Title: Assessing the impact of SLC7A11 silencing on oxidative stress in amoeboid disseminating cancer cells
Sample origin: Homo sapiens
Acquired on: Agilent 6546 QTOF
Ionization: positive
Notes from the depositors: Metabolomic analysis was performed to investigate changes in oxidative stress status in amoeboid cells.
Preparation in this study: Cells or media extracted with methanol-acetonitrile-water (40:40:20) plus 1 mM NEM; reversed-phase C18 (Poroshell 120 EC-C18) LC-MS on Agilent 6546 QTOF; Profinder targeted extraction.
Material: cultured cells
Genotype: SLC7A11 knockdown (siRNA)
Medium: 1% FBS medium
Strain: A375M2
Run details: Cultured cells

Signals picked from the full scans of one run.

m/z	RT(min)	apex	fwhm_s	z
661.995	7.04	1.1e4	7	1
259.091	7.04	1.0e4	8	-
352.016	7.04	7.0e3	7	-
705.951	7.04	6.9e3	14	-
249.083	7.04	6.8e3	11	-
668.009	7.04	5.4e3	8	-
176.065	7.05	1.2e4	18	-
213.086	7.05	1.0e4	10	-
281.073	7.05	8.3e3	8	-
389.974	7.05	6.0e3	17	-
155.081	7.09	2.2e4	18	1
195.075	7.09	8.8e3	10	-
481.000	7.09	5.9e3	7	-
252.169	7.09	5.7e3	5	-
239.101	7.10	2.3e4	16	1
197.127	7.10	2.2e4	10	1
303.105	7.10	2.2e4	19	1
250.092	7.10	1.9e4	6	1
298.096	7.10	1.7e4	5	-
316.113	7.10	1.5e4	8	1
229.117	7.10	6.5e3	11	-
153.065	7.10	6.3e3	12	-
338.094	7.12	6.7e3	7	-
204.038	7.14	2.7e4	7	-
311.152	7.15	2.6e4	5	1
109.004	7.15	2.1e4	9	-
249.133	7.15	1.7e4	8	1
366.077	7.15	7.2e3	7	-
182.056	7.17	1.1e4	9	-
377.123	7.17	8.9e3	5	-
152.056	7.17	8.1e3	4	-
326.131	7.17	6.4e3	8	-
289.076	7.20	2.5e4	8	1
157.096	7.20	1.6e4	10	-
481.003	7.20	1.1e4	13	-
133.105	7.20	1.0e4	21	-
656.965	7.20	9.8e3	7	-
678.947	7.20	7.6e3	5	-
370.126	7.20	6.9e3	5	-
283.067	7.20	5.8e3	12	-
634.984	7.22	1.2e4	9	1
239.033	7.22	9.9e3	14	-
418.877	7.22	9.8e3	33	-
139.086	7.22	7.8e3	15	-
414.996	7.22	7.1e3	12	-
496.969	7.22	6.9e3	8	-
256.164	7.22	6.3e3	9	-
672.930	7.22	6.0e3	9	-
217.117	7.24	6.6e3	17	-
443.044	7.24	6.5e3	9	-
374.915	7.25	1.1e4	27	-
327.114	7.25	8.1e3	5	-
555.158	7.25	6.6e3	8	-
153.065	7.25	6.5e3	13	-
328.196	7.27	1.7e4	6	1
242.131	7.27	1.5e4	11	-
396.895	7.27	1.3e4	46	-
551.164	7.27	7.9e3	6	-
203.063	7.27	7.2e3	6	-
401.212	7.27	6.8e3	5	-
182.044	7.27	6.5e3	7	-
198.961	7.27	6.3e3	41	-
142.085	7.29	2.9e4	15	1
169.133	7.29	2.6e4	15	1
153.101	7.29	2.3e4	15	-
317.070	7.29	2.0e4	6	-
127.058	7.29	1.8e4	9	-
311.054	7.29	1.8e4	7	-
279.070	7.29	1.5e4	15	-
471.039	7.29	1.3e4	5	-
525.190	7.29	1.2e4	13	1
583.152	7.29	1.0e4	5	-
232.042	7.29	1.0e4	11	-
213.085	7.29	9.1e3	7	-
122.059	7.29	8.6e3	15	-
125.070	7.29	8.4e3	15	-
684.959	7.29	7.2e3	7	-
168.064	7.29	5.9e3	14	-
727.124	7.29	5.8e3	5	-
535.196	7.29	5.6e3	6	-
299.120	7.30	1.5e4	6	-
524.963	7.30	8.2e3	7	-
108.044	7.30	7.6e3	15	-
630.989	7.30	7.6e3	14	-
186.075	7.32	1.4e4	12	-
167.117	7.32	7.3e3	13	-
318.964	7.32	7.2e3	17	-
181.105	7.35	2.2e4	17	-
454.180	7.35	1.0e4	6	1
507.202	7.35	6.1e3	12	-
237.077	7.37	5.9e3	8	-
159.064	7.39	6.8e3	5	-
182.057	7.40	2.0e4	7	-
127.060	7.40	1.9e4	11	-
109.004	7.40	1.7e4	11	-
262.163	7.40	7.8e3	14	-
455.027	7.42	2.0e4	14	1
126.061	7.42	1.7e4	25	-
477.007	7.42	9.9e3	15	-
505.214	7.42	6.9e3	14	-
285.020	7.42	6.2e3	16	-
197.988	7.42	6.0e3	9	-
461.041	7.42	5.7e3	12	-
460.983	7.44	1.1e4	8	-
263.082	7.44	8.5e3	14	-
167.089	7.44	5.8e3	15	-
186.057	7.44	5.7e3	9	-
727.126	7.44	5.5e3	6	-
202.016	7.44	5.4e3	16	-
311.054	7.45	2.6e4	7	1
317.070	7.45	2.4e4	7	1
662.979	7.45	1.6e4	8	1
471.039	7.45	1.0e4	7	1
493.031	7.45	9.9e3	7	-
583.153	7.45	9.0e3	6	-
313.081	7.45	8.7e3	8	-
759.115	7.45	7.2e3	7	-
442.238	7.45	6.3e3	8	-
473.029	7.45	6.2e3	8	-
143.081	7.47	2.3e4	7	-
330.128	7.47	1.9e4	11	-
376.146	7.47	1.8e4	5	-
508.996	7.47	1.3e4	8	1
524.963	7.47	1.1e4	7	-
352.110	7.47	8.3e3	12	-
700.926	7.47	7.4e3	9	-
110.008	7.47	7.0e3	47	-
497.165	7.49	2.7e4	4	-
322.136	7.49	1.5e4	5	-
354.164	7.49	1.1e4	6	-
385.218	7.49	6.2e3	9	-
228.116	7.49	5.5e3	8	-
199.143	7.50	9.0e3	6	-
109.942	7.50	8.1e3	29	-
231.133	7.50	8.1e3	7	-
153.995	7.54	1.3e4	8	-
469.140	7.54	9.9e3	7	-
260.054	7.54	7.3e3	16	-
122.080	7.54	6.5e3	12	-
448.983	7.55	1.7e4	9	1
155.081	7.55	1.7e4	8	-
127.061	7.55	1.6e4	11	-
319.025	7.55	9.6e3	7	-
206.047	7.55	8.2e3	8	-
172.005	7.55	7.4e3	9	-
624.945	7.55	6.5e3	11	-
160.075	7.57	2.1e4	7	1
200.138	7.57	1.8e4	6	1
122.096	7.57	1.7e4	8	-
183.112	7.57	1.4e4	10	-
254.185	7.57	1.1e4	7	-
155.117	7.57	8.8e3	6	-
291.037	7.57	8.8e3	15	-
124.075	7.57	8.2e3	6	-
271.211	7.57	5.5e3	8	-
227.111	7.59	2.1e4	9	-
325.185	7.60	1.8e4	8	1
286.174	7.60	1.5e4	6	1
243.132	7.60	1.0e4	14	-
225.122	7.60	8.6e3	5	-
127.072	7.60	7.5e3	24	-
529.154	7.60	7.3e3	4	-
410.816	7.60	6.4e3	25	-
227.137	7.62	2.3e4	11	1
239.966	7.62	1.1e4	49	-
247.128	7.62	6.2e3	4	-
116.941	7.64	2.8e4	48	-
169.096	7.64	2.2e4	13	-
140.949	7.65	1.2e4	44	-
236.909	7.65	5.6e3	68	-
374.903	7.67	1.4e4	35	1
126.936	7.67	9.8e3	41	-
302.891	7.67	7.8e3	37	-
258.880	7.67	7.4e3	24	-
304.886	7.67	5.5e3	25	-
240.169	7.69	1.6e4	6	-
456.824	7.69	7.8e3	37	-
470.963	7.69	6.4e3	16	-
102.942	7.69	6.3e3	37	-
304.094	7.69	5.5e3	13	-
397.206	7.70	1.9e4	10	1
136.930	7.70	8.3e3	26	-
450.808	7.70	7.2e3	26	-
218.054	7.72	1.2e4	7	-
196.916	7.72	1.2e4	48	-
398.873	7.72	6.0e3	38	-
214.927	7.74	1.7e4	35	-
186.111	7.74	6.9e3	7	-
396.885	7.74	6.5e3	12	-
414.840	7.74	5.7e3	23	-
180.929	7.75	1.9e4	47	-
198.073	7.75	1.0e4	10	-
497.164	7.75	8.8e3	4	-
118.927	7.75	7.0e3	49	-
117.931	7.77	1.3e4	24	-
118.946	7.77	6.6e3	37	-
176.979	7.77	5.6e3	35	-
325.185	7.79	1.6e4	9	1
379.231	7.79	1.1e4	7	1
498.989	7.79	7.6e3	10	-
